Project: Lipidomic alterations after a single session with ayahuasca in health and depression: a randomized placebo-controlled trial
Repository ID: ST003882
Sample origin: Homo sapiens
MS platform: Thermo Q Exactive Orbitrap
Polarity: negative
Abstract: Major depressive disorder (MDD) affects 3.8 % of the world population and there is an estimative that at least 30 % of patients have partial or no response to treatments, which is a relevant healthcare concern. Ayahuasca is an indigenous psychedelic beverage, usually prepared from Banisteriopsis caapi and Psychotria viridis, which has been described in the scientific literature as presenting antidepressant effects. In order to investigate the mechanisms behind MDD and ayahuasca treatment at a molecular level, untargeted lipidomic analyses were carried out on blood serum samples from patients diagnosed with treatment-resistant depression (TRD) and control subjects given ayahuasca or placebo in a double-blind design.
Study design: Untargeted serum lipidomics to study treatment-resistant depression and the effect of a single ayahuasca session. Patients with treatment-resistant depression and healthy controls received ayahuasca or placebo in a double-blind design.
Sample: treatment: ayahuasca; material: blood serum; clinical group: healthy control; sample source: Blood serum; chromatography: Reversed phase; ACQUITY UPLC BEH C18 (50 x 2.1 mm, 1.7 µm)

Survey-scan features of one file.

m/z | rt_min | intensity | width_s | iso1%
352.9485 | 7.18 | 7.0e4 | 4 | -
219.9990 | 7.20 | 1.3e5 | 10 | -
187.1340 | 7.20 | 9.0e4 | 21 | -
231.9433 | 7.20 | 7.3e4 | 15 | -
479.3228 | 7.20 | 7.1e4 | 20 | -
225.1496 | 7.20 | 7.1e4 | 6 | -
217.0898 | 7.21 | 1.1e5 | 22 | -
381.3374 | 7.21 | 1.0e5 | 18 | -
117.0558 | 7.21 | 7.0e4 | 29 | -
846.6137 | 7.21 | 6.7e4 | 9 | -
625.2370 | 7.21 | 6.4e4 | 3 | -
141.0614 | 7.22 | 1.3e5 | 54 | -
217.0869 | 7.22 | 1.3e5 | 19 | -
465.3350 | 7.22 | 1.1e5 | 15 | -
465.3515 | 7.22 | 7.5e4 | 13 | -
347.1711 | 7.22 | 7.3e4 | 7 | -
487.2898 | 7.22 | 7.1e4 | 18 | -
283.1918 | 7.22 | 6.9e4 | 5 | -
186.1135 | 7.23 | 1.2e5 | 169 | -
189.9795 | 7.23 | 1.0e5 | 22 | -
434.9320 | 7.23 | 7.0e4 | 7 | -
424.8563 | 7.24 | 9.4e4 | 24 | -
245.1030 | 7.24 | 8.5e4 | 5 | -
229.0447 | 7.24 | 8.0e4 | 11 | -
280.2363 | 7.24 | 7.3e4 | 10 | -
407.2655 | 7.26 | 8.1e4 | 32 | -
224.0232 | 7.26 | 7.7e4 | 22 | -
412.8737 | 7.27 | 7.9e4 | 23 | -
407.2817 | 7.27 | 7.6e4 | 7 | -
415.2336 | 7.27 | 7.5e4 | 32 | -
141.0111 | 7.28 | 2.7e5 | 13 | -
217.1081 | 7.28 | 9.1e4 | 24 | -
132.9234 | 7.28 | 8.6e4 | 4 | -
123.0564 | 7.28 | 8.4e4 | 13 | -
311.2228 | 7.28 | 7.0e4 | 7 | -
175.0975 | 7.29 | 7.9e4 | 15 | -
352.9487 | 7.29 | 7.7e4 | 10 | -
169.9360 | 7.29 | 7.6e4 | 8 | -
212.9283 | 7.29 | 6.6e4 | 6 | -
141.0627 | 7.31 | 1.1e5 | 10 | -
301.0106 | 7.31 | 1.1e5 | 26 | -
183.0046 | 7.31 | 8.4e4 | 8 | -
361.0119 | 7.31 | 8.0e4 | 23 | -
389.1819 | 7.31 | 6.9e4 | 7 | -
253.1443 | 7.31 | 6.6e4 | 4 | -
139.0230 | 7.31 | 6.5e4 | 10 | -
217.0134 | 7.32 | 2.9e5 | 13 | -
141.0226 | 7.32 | 2.8e5 | 46 | -
216.9192 | 7.32 | 1.2e5 | 24 | -
146.9604 | 7.33 | 1.6e5 | 33 | -
142.9097 | 7.33 | 1.2e5 | 28 | -
487.2897 | 7.33 | 6.5e4 | 5 | -
391.3161 | 7.34 | 7.5e4 | 7 | -
359.2078 | 7.34 | 6.5e4 | 17 | -
469.3112 | 7.36 | 9.0e4 | 18 | -
149.0607 | 7.36 | 6.9e4 | 54 | -
341.1961 | 7.37 | 8.6e4 | 4 | -
213.1135 | 7.37 | 7.2e4 | 10 | -
230.0281 | 7.37 | 7.1e4 | 24 | -
227.0926 | 7.38 | 6.7e4 | 4 | -
146.9610 | 7.39 | 9.9e4 | 8 | -
290.9058 | 7.39 | 8.0e4 | 7 | -
407.2820 | 7.40 | 7.6e4 | 7 | -
125.9000 | 7.42 | 1.1e5 | 15 | -
161.0455 | 7.42 | 9.6e4 | 42 | -
215.1652 | 7.42 | 7.3e4 | 13 | -
127.0764 | 7.42 | 6.7e4 | 35 | -
136.8629 | 7.43 | 7.6e4 | 13 | -
257.2395 | 7.44 | 7.0e4 | 5 | -
165.0407 | 7.45 | 9.5e4 | 26 | -
217.0873 | 7.47 | 1.3e5 | 25 | -
522.2390 | 7.47 | 7.6e4 | 4 | -
617.3235 | 7.47 | 6.9e4 | 7 | -
156.9810 | 7.47 | 6.8e4 | 10 | -
420.2968 | 7.48 | 2.2e5 | 8 | 31
434.9320 | 7.48 | 9.7e4 | 21 | -
285.2071 | 7.48 | 7.6e4 | 13 | -
285.1342 | 7.48 | 7.5e4 | 5 | -
145.0870 | 7.48 | 6.4e4 | 4 | -
510.3290 | 7.49 | 1.1e5 | 15 | -
149.0094 | 7.49 | 1.0e5 | 33 | -
417.5504 | 7.49 | 1.0e5 | 5 | -
381.0325 | 7.49 | 9.9e4 | 9 | -
204.0264 | 7.49 | 7.8e4 | 11 | -
405.2122 | 7.49 | 7.4e4 | 7 | -
445.2575 | 7.50 | 1.0e5 | 10 | -
183.0046 | 7.50 | 7.7e4 | 24 | -
217.1081 | 7.50 | 7.6e4 | 25 | -
354.0133 | 7.50 | 7.4e4 | 6 | -
213.0155 | 7.50 | 7.3e4 | 13 | -
325.3109 | 7.50 | 6.6e4 | 4 | -
141.0222 | 7.52 | 2.6e5 | 13 | -
229.1079 | 7.52 | 9.0e4 | 37 | -
237.9505 | 7.52 | 8.8e4 | 24 | -
157.0356 | 7.52 | 8.0e4 | 7 | -
111.0200 | 7.52 | 7.8e4 | 21 | -
555.3015 | 7.52 | 6.9e4 | 11 | -
178.9631 | 7.53 | 7.6e4 | 15 | -
175.0975 | 7.53 | 7.2e4 | 20 | -
418.9128 | 7.53 | 7.1e4 | 35 | -
